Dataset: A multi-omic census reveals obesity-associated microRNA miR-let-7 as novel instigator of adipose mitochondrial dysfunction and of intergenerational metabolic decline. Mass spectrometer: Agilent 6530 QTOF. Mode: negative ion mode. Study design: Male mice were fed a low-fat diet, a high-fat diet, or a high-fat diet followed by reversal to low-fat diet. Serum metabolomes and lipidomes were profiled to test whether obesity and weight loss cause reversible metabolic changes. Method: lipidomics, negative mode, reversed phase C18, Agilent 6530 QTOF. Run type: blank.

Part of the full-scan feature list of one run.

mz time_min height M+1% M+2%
297.086 11.10 1.6e3 - -
611.015 11.10 1.2e3 - -
212.104 11.10 1.0e3 - -
373.202 11.10 9.9e2 - -
520.969 11.10 1.7e3 - -
353.209 11.10 1.6e3 - -
629.017 11.10 1.3e3 - -
102.937 11.10 1.1e3 - -
792.863 11.10 1.1e3 - -
160.062 11.10 9.2e2 - -
282.980 11.11 1.6e3 - -
325.186 11.11 1.2e3 - -
650.988 11.11 1.1e3 - -
271.090 11.11 1.0e3 - -
384.938 11.11 9.5e2 - -
478.993 11.12 1.6e3 - -
499.042 11.12 1.5e3 - -
297.247 11.12 1.2e3 - -
311.171 11.13 1.7e3 - -
174.005 11.13 1.5e3 - -
403.119 11.14 1.2e3 - -
284.034 11.14 1.1e3 - -
160.064 11.14 9.4e2 - -
415.312 11.14 1.4e3 - -
352.216 11.14 1.2e3 - -
195.995 11.14 1.1e3 - -
423.132 11.15 1.6e3 - -
581.028 11.15 1.3e3 - -
717.032 11.15 1.2e3 - -
234.980 11.15 1.2e3 - -
294.181 11.15 9.6e2 - -
851.002 11.15 9.3e2 - -
889.004 11.16 1.1e3 - -
161.048 11.16 1.0e3 - -
786.010 11.16 9.8e2 - -
157.088 11.16 9.7e2 - -
128.037 11.16 9.6e2 - -
687.012 11.17 1.3e3 - -
363.252 11.17 1.2e3 - -
212.101 11.17 1.0e3 - -
605.000 11.18 1.7e3 - -
915.012 11.18 1.3e3 - -
551.221 11.18 1.2e3 - -
650.999 11.18 1.1e3 - -
157.123 11.18 1.1e3 - -
493.024 11.18 1.0e3 - -
760.984 11.18 9.6e2 - -
611.008 11.19 1.3e3 - -
261.138 11.19 9.1e2 - -
471.033 11.19 1.7e3 - -
130.948 11.19 1.4e3 - -
195.082 11.19 1.1e3 - -
930.985 11.19 1.1e3 - -
688.990 11.19 9.1e2 - -
203.035 11.20 1.7e3 - -
941.003 11.20 9.3e2 - -
233.035 11.21 1.5e3 - -
489.293 11.21 1.1e3 - -
270.094 11.21 9.4e2 - -
374.023 11.22 9.5e2 - -
99.010 11.22 9.3e2 - -
261.141 11.22 9.1e2 - -
282.978 11.23 1.7e3 - -
239.004 11.23 1.5e3 - -
422.998 11.23 1.4e3 - -
325.188 11.23 1.3e3 - -
274.968 11.23 1.3e3 - -
139.013 11.23 1.1e3 - -
337.234 11.24 1.5e3 - -
138.026 11.24 1.1e3 - -
499.171 11.24 1.1e3 - -
921.017 11.24 1.1e3 - -
990.991 11.24 9.9e2 - -
226.000 11.24 1.4e3 - -
965.996 11.24 1.0e3 - -
234.978 11.24 9.9e2 - -
297.085 11.25 1.6e3 - -
171.098 11.26 1.3e3 - -
909.002 11.26 1.1e3 - -
225.021 11.27 1.7e3 - -
181.074 11.27 1.3e3 - -
948.996 11.27 1.2e3 - -
381.236 11.27 9.8e2 - -
116.932 11.27 9.2e2 - -
642.996 11.28 1.7e3 - -
356.969 11.28 1.6e3 - -
146.976 11.28 1.1e3 - -
367.360 11.28 1.1e3 - -
156.031 11.29 1.0e3 - -
271.091 11.29 1.0e3 - -
435.171 11.29 9.4e2 - -
627.218 11.29 9.2e2 - -
934.984 11.29 1.0e3 - -
157.126 11.30 1.2e3 - -
202.039 11.30 1.1e3 - -
865.021 11.31 1.2e3 - -
241.095 11.31 9.6e2 - -
157.086 11.31 9.3e2 - -
269.245 11.32 1.6e3 - -
381.228 11.32 1.1e3 - -
